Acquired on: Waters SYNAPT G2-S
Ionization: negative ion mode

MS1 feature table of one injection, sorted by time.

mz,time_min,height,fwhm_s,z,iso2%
519.341,4.41,3.2e2,119,1,-
116.931,4.41,2.8e2,104,-,-
385.178,4.41,2.7e2,124,-,-
394.160,4.41,2.6e2,235,-,-
209.086,4.41,2.0e2,216,-,-
237.082,4.41,2.0e2,26,-,-
429.133,4.41,1.9e2,49,-,-
1032.483,4.41,1.4e2,47,-,-
291.157,4.46,3.0e2,216,-,-
377.149,4.46,2.4e2,198,-,-
510.282,4.46,2.4e2,29,-,-
283.152,4.46,1.9e2,90,-,-
489.274,4.46,1.8e2,21,-,-
228.162,4.46,1.8e2,44,-,-
243.180,4.46,1.5e2,55,-,-
413.173,4.46,1.4e2,26,-,-
157.095,4.46,1.3e2,24,-,-
249.116,4.51,3.1e2,139,-,-
367.203,4.51,2.6e2,128,-,-
839.410,4.51,2.4e2,122,-,-
413.177,4.51,2.2e2,81,-,-
251.130,4.51,2.0e2,99,-,-
196.989,4.51,1.9e2,53,-,-
235.065,4.51,1.9e2,38,-,-
217.113,4.51,1.9e2,20,-,-
167.114,4.51,1.8e2,95,-,-
401.107,4.51,1.6e2,23,-,-
285.240,4.51,1.3e2,26,-,-
658.351,4.56,3.1e2,122,-,-
379.169,4.56,1.8e2,32,-,-
616.309,4.56,1.8e2,96,-,-
612.351,4.56,1.8e2,70,-,-
308.147,4.56,1.6e2,15,-,-
423.143,4.56,1.5e2,55,-,-
413.216,4.56,1.3e2,18,-,-
216.049,4.61,2.4e2,82,-,-
251.057,4.61,1.7e2,23,-,-
171.990,4.61,1.3e2,23,-,-
206.978,4.66,2.6e2,174,-,-
86.998,4.66,1.9e2,43,-,-
118.976,4.66,1.8e2,72,-,-
1018.562,4.66,1.8e2,53,-,-
295.185,4.66,1.8e2,32,-,-
269.137,4.66,1.7e2,44,-,-
209.158,4.66,1.5e2,37,-,-
178.954,4.72,2.3e2,183,-,-
443.281,4.72,2.2e2,58,-,-
327.209,4.72,1.8e2,203,-,-
367.164,4.72,1.7e2,32,-,-
467.285,4.72,1.6e2,26,-,-
263.129,4.72,1.5e2,29,-,-
267.194,4.72,1.4e2,20,-,-
274.978,4.72,1.3e2,70,-,-
631.449,4.72,1.2e2,35,-,-
130.993,4.72,1.2e2,29,-,-
411.200,4.72,1.1e2,29,-,-
313.196,4.77,2.9e2,127,-,-
479.349,4.77,2.6e2,113,-,-
168.038,4.77,2.4e2,235,-,-
197.027,4.77,2.3e2,139,-,-
382.167,4.77,2.2e2,32,-,-
381.144,4.77,1.9e2,64,-,-
235.928,4.77,1.8e2,29,-,-
387.101,4.77,1.6e2,23,-,-
327.118,4.82,2.0e2,29,-,-
322.206,4.82,2.0e2,73,-,-
215.168,4.82,1.8e2,26,-,-
338.114,4.82,1.7e2,61,-,-
153.981,4.82,1.7e2,35,-,-
208.101,4.82,1.2e2,35,-,-
1031.481,4.89,2.6e2,81,-,-
239.067,4.89,2.0e2,81,-,-
251.165,4.89,1.9e2,52,-,-
225.115,4.89,1.7e2,38,-,-
179.009,4.89,1.4e2,26,-,-
411.331,4.95,2.4e2,116,-,-
263.164,4.95,2.3e2,134,-,-
503.294,4.95,2.1e2,152,-,-
395.301,4.95,1.9e2,134,-,-
738.424,4.95,1.9e2,61,-,-
365.140,4.95,1.9e2,41,-,-
131.001,4.95,1.4e2,17,-,-
655.373,4.95,1.2e2,23,-,-
237.114,5.00,2.0e2,165,-,-
310.925,5.00,2.0e2,139,-,-
351.241,5.00,2.0e2,113,-,-
516.302,5.00,1.8e2,32,-,-
220.150,5.00,1.8e2,78,-,-
492.330,5.00,1.6e2,72,-,-
259.037,5.05,2.9e2,70,-,-
1017.562,5.05,2.5e2,104,-,-
237.080,5.05,2.1e2,26,-,-
471.305,5.05,1.9e2,15,-,-
627.089,5.05,1.7e2,55,-,-
171.110,5.05,1.7e2,95,-,-
227.131,5.10,3.0e2,180,-,-
533.354,5.10,2.6e2,160,-,-
963.560,5.10,2.4e2,162,-,-
253.078,5.10,2.0e2,29,-,-
571.310,5.10,2.0e2,128,-,-
185.016,5.10,2.0e2,52,-,-
473.286,5.10,1.8e2,55,-,-
206.014,5.10,1.6e2,55,-,-
159.074,5.10,1.6e2,38,-,-
255.124,5.10,1.5e2,32,-,-
426.226,5.10,1.2e2,26,-,-
257.041,5.15,3.1e2,177,-,-
275.087,5.15,2.4e2,93,-,-
301.160,5.15,2.3e2,203,-,-
201.117,5.15,2.3e2,84,-,-
344.127,5.15,2.2e2,41,-,-
229.147,5.15,2.0e2,61,-,-
313.099,5.15,1.9e2,76,-,-
298.242,5.15,1.4e2,64,-,-
629.084,5.15,1.4e2,24,-,-
285.203,5.20,2.8e2,174,-,-
196.067,5.20,2.1e2,171,-,-
299.183,5.20,2.0e2,64,-,-
354.192,5.20,1.9e2,32,-,-
968.577,5.20,1.7e2,34,-,-
181.014,5.20,1.5e2,52,-,-
399.256,5.20,1.5e2,26,-,-
348.943,5.25,2.6e2,177,-,-
86.998,5.25,1.9e2,43,-,-
402.146,5.25,1.8e2,26,-,-
579.202,5.25,1.8e2,29,-,-
381.177,5.25,1.7e2,32,-,-
817.446,5.25,1.7e2,84,-,-
294.132,5.25,1.6e2,41,-,-
387.098,5.25,1.6e2,34,-,-
527.277,5.25,1.6e2,34,-,-
341.133,5.25,1.5e2,17,-,-
295.174,5.30,2.4e2,64,-,-
405.179,5.30,2.0e2,46,-,-
308.152,5.30,1.9e2,38,-,-
229.092,5.30,1.8e2,55,-,-
280.964,5.30,1.6e2,93,-,-
208.991,5.38,2.6e2,55,-,-
240.027,5.38,2.2e2,64,-,-
249.035,5.38,1.5e2,26,-,-
258.055,5.43,2.9e2,73,-,-
162.991,5.43,2.4e2,251,-,-
963.568,5.43,2.2e2,87,-,-
217.114,5.43,1.9e2,142,-,-
237.081,5.43,1.8e2,66,-,-
210.046,5.43,1.8e2,35,-,-
394.164,5.43,1.6e2,32,-,-
157.940,5.43,1.4e2,41,-,-
352.911,5.43,1.1e2,24,-,-
323.145,5.48,2.1e2,61,-,-
237.152,5.48,2.0e2,26,-,-
145.940,5.48,2.0e2,149,-,-
189.063,5.48,1.8e2,15,-,-
491.334,5.53,3.0e2,203,-,-
354.208,5.53,2.4e2,102,-,-
269.138,5.53,2.2e2,102,-,-
377.263,5.53,2.2e2,29,-,-
585.327,5.53,1.8e2,35,-,-
181.058,5.53,1.8e2,50,-,-
327.251,5.53,1.7e2,113,-,-
293.208,5.53,1.7e2,43,-,-
742.443,5.53,1.7e2,47,-,-
193.105,5.53,1.6e2,35,-,-
214.150,5.53,1.6e2,47,-,-
367.204,5.53,1.4e2,35,-,-
451.192,5.53,1.4e2,107,-,-
1017.568,5.58,2.6e2,145,-,-
527.286,5.58,2.1e2,84,-,-
309.201,5.58,1.9e2,44,-,-
138.114,5.58,1.7e2,15,-,-
211.138,5.58,1.6e2,44,-,-
612.270,5.58,1.5e2,32,-,-
565.287,5.58,1.4e2,32,-,-
387.103,5.63,2.3e2,69,-,-
238.074,5.63,2.1e2,72,-,-
297.166,5.63,2.0e2,46,-,-
287.220,5.63,2.0e2,18,-,-
379.204,5.63,1.8e2,53,-,-
485.324,5.63,1.7e2,73,-,-
667.013,5.63,1.6e2,29,-,-
377.073,5.63,1.5e2,41,-,-
298.954,5.63,1.5e2,29,-,-
627.414,5.63,1.4e2,52,-,-
379.168,5.63,1.2e2,18,-,-
215.133,5.68,2.1e2,87,-,-
146.994,5.68,2.0e2,61,-,-
251.019,5.68,2.0e2,18,-,-
328.178,5.68,2.0e2,61,-,-
311.219,5.68,1.9e2,40,-,-
185.088,5.68,1.7e2,92,-,-
299.147,5.68,1.6e2,29,-,-
296.042,5.68,1.6e2,50,-,-
185.017,5.68,1.5e2,23,-,-
612.354,5.68,1.4e2,53,-,-
323.213,5.68,1.4e2,38,-,-
167.115,5.73,2.6e2,163,-,-
256.237,5.73,2.0e2,47,-,-
361.157,5.73,2.0e2,41,-,-
93.046,5.73,1.9e2,55,-,-
267.091,5.73,1.7e2,29,-,-
